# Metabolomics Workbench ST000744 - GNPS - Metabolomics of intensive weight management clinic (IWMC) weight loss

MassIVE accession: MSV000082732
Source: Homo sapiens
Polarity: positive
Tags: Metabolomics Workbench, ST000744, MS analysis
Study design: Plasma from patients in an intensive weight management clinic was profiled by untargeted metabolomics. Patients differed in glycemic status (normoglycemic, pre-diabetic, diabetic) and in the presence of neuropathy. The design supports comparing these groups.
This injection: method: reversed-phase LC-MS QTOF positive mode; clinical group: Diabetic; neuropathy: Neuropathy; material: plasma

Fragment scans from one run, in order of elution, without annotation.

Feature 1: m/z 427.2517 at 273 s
strong (>30%): 427.257
medium (5-30%): 179.001 247.062 164.983 410.412
weak (<5%): 261.076 263.069 194.995 88.114 180.977 409.385 262.986 409.272 192.972 105.025 383.170 383.192 265.122 109.098

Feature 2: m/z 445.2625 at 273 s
strong (>30%): 427.254
medium (5-30%): 428.380 175.151 427.350 180.975 179.002 301.137 410.404 129.057 312.295 174.144 59.064 167.072
weak (<5%): 125.093 185.121 312.320 427.372 384.968 385.170 156.145 312.307 296.984 261.106

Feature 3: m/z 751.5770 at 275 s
strong (>30%): 751.571
medium (5-30%): 414.271 473.225
weak (<5%): 417.151 130.165 413.269 129.098 131.114 130.103 115.113 117.089 184.066 691.295 173.154 347.280 335.137

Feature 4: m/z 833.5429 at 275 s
strong (>30%): 833.549 417.160
medium (5-30%): 592.271
weak (<5%): 704.403 648.345 648.324 815.566 219.175 361.098 704.376 443.301 335.184 524.281 770.497 760.465 279.114 816.506 498.213 442.311

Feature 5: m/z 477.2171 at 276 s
strong (>30%): 417.161 335.178 361.097
medium (5-30%): 279.114 271.206 223.052 305.034 215.143 59.062 477.220
weak (<5%): 213.164 243.176 159.081

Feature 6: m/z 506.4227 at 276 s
strong (>30%): 506.425 88.113
medium (5-30%): 377.093 489.221 433.159
weak (<5%): 489.310 321.031 185.152 88.075 433.250

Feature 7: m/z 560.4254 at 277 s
strong (>30%): 560.427
medium (5-30%): 88.112 525.403
weak (<5%): 383.331 525.450 524.465 504.302

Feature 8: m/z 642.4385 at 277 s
strong (>30%): 625.323 625.412 642.440
medium (5-30%): 505.356 385.298 487.343 119.085 513.201 569.261 512.198 624.320
weak (<5%): 239.236 491.338 357.264 568.268 456.138 457.137 511.191

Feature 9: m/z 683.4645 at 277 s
strong (>30%): 623.321
medium (5-30%): 622.317 683.472 567.258 511.193 510.195 566.254
weak (<5%): 621.310 455.132 509.192

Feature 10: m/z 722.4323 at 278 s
strong (>30%): 722.432 621.314 102.128
weak (<5%): 509.190 565.253 101.108

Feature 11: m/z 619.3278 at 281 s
strong (>30%): 619.329 509.180 339.254 431.133
medium (5-30%): 453.134

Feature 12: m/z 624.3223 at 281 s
strong (>30%): 624.323
medium (5-30%): 512.197 568.259 511.195
weak (<5%): 567.257 456.134 455.130 510.195 280.120 224.057 336.182 223.053 281.120 337.188 272.211 225.058 454.128 279.121 435.157 273.216 399.067 216.145 338.185 271.207 335.177 282.130 436.168 226.062

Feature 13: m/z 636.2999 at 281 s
strong (>30%): 621.312 619.294
medium (5-30%): 565.255 622.336
weak (<5%): 509.181

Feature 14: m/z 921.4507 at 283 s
strong (>30%): 643.297 921.450
medium (5-30%): 301.142

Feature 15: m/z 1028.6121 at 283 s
strong (>30%): 621.315 638.340
medium (5-30%): 1028.627 565.252
weak (<5%): 509.188

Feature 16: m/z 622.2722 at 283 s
strong (>30%): 510.191 566.253 509.188 454.129
medium (5-30%): 336.182 453.125 223.052 565.251 279.115 335.178 280.118 272.210 271.206 224.055 434.160 433.155 398.066 215.143 397.061
weak (<5%): 216.147 620.333 241.063 297.126 242.199 298.128 244.178 159.081 243.175

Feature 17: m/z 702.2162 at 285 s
strong (>30%): 702.220 644.298 371.102 355.070
medium (5-30%): 445.124 429.090 643.294 341.018 281.053 667.180 223.063 266.999 297.083
weak (<5%): 315.092 207.031 519.137 184.072 685.207 503.095 463.139 369.232 149.043

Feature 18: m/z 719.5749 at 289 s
strong (>30%): 441.300 719.571 301.142
medium (5-30%): 184.073 465.349
weak (<5%): 701.559

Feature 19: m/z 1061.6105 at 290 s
strong (>30%): 1061.610 643.295 441.299

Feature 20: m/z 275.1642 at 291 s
strong (>30%): 128.954 168.944 113.950 98.974 256.955 256.971 215.005
medium (5-30%): 198.113 154.979 59.062

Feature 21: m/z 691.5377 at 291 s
strong (>30%): 691.544 413.268
medium (5-30%): 184.073 301.143

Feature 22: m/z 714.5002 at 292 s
strong (>30%): 419.318
medium (5-30%): 279.160 149.023 275.165 205.086 127.147
weak (<5%): 436.343 293.177

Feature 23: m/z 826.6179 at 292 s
strong (>30%): 419.317 391.287 826.615
medium (5-30%): 149.023 275.165 279.158 167.032
weak (<5%): 408.311 127.148 261.149 436.337 293.175 184.070 808.601

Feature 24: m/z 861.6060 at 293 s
strong (>30%): 442.303 441.298 443.306

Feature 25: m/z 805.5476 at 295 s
strong (>30%): 805.556 788.527 770.515
medium (5-30%): 570.358 552.345 352.188 334.178 414.269 219.175 732.461
weak (<5%): 514.294 413.264 415.272 714.443 496.279

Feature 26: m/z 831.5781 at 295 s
strong (>30%): 413.267 441.299 831.580

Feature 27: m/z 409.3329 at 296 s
strong (>30%): 392.291 149.023 409.331 150.026
medium (5-30%): 280.161 167.033 168.040 165.091 151.074 71.085
weak (<5%): 391.293 57.072 113.133 177.087 205.121 262.151 191.103 391.338 391.081 321.244 261.147 179.104 392.327 279.162 72.091 85.100 251.172 163.077

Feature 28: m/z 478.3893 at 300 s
strong (>30%): 478.386 88.112
medium (5-30%): 59.062
weak (<5%): 60.065

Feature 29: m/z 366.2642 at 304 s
strong (>30%): 88.112 366.264
weak (<5%): 284.295 279.093

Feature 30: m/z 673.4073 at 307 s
strong (>30%): 656.426 615.543 302.144 184.072 656.536
medium (5-30%): 504.393 59.069 496.311 413.270
weak (<5%): 88.110 59.064

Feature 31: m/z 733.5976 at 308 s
strong (>30%): 675.547
medium (5-30%): 733.593 184.073
weak (<5%): 455.312

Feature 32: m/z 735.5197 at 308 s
strong (>30%): 677.551
medium (5-30%): 697.522 184.072 676.541 697.546 705.496 552.482 676.473 514.460 638.462 185.075
weak (<5%): 675.955 617.160 676.591 415.303 617.189 186.080 457.263 706.025 675.238 162.955 444.205 503.286 457.323

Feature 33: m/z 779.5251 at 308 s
strong (>30%): 779.536 697.527
medium (5-30%): 638.454 514.471
weak (<5%): 184.072 748.503 719.475 719.271

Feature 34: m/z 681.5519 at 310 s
strong (>30%): 681.553
medium (5-30%): 621.310 622.485 498.490 565.247 509.193
weak (<5%): 664.459 59.062 184.074 468.473 185.078 186.081 223.054 621.431 335.185 453.127 622.297 639.338 664.495 474.462 279.118 243.171 335.171

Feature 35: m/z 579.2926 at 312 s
strong (>30%): 301.142
medium (5-30%): 579.297 562.487

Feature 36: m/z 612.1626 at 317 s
strong (>30%): 612.164 281.051 355.070 297.085
medium (5-30%): 223.067 595.152 371.109 267.001 207.032 595.129 299.060 595.323
weak (<5%): 373.083 265.021 363.176

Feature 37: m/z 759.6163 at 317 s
strong (>30%): 701.564 759.609
medium (5-30%): 184.073

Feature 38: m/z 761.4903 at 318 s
strong (>30%): 703.570
medium (5-30%): 184.073 723.544 219.174 761.482 731.528 702.563 185.074 632.339
weak (<5%): 744.466 540.476 688.412 702.591 186.075 680.431 664.479

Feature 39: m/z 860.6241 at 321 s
strong (>30%): 842.603 518.496
medium (5-30%): 262.255 536.506 500.484
weak (<5%): 802.550 680.557 413.267 600.517 801.464 414.272 280.266

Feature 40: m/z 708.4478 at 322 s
strong (>30%): 88.112 621.354
medium (5-30%): 649.497 706.198 184.075 691.341 429.246
weak (<5%): 691.400
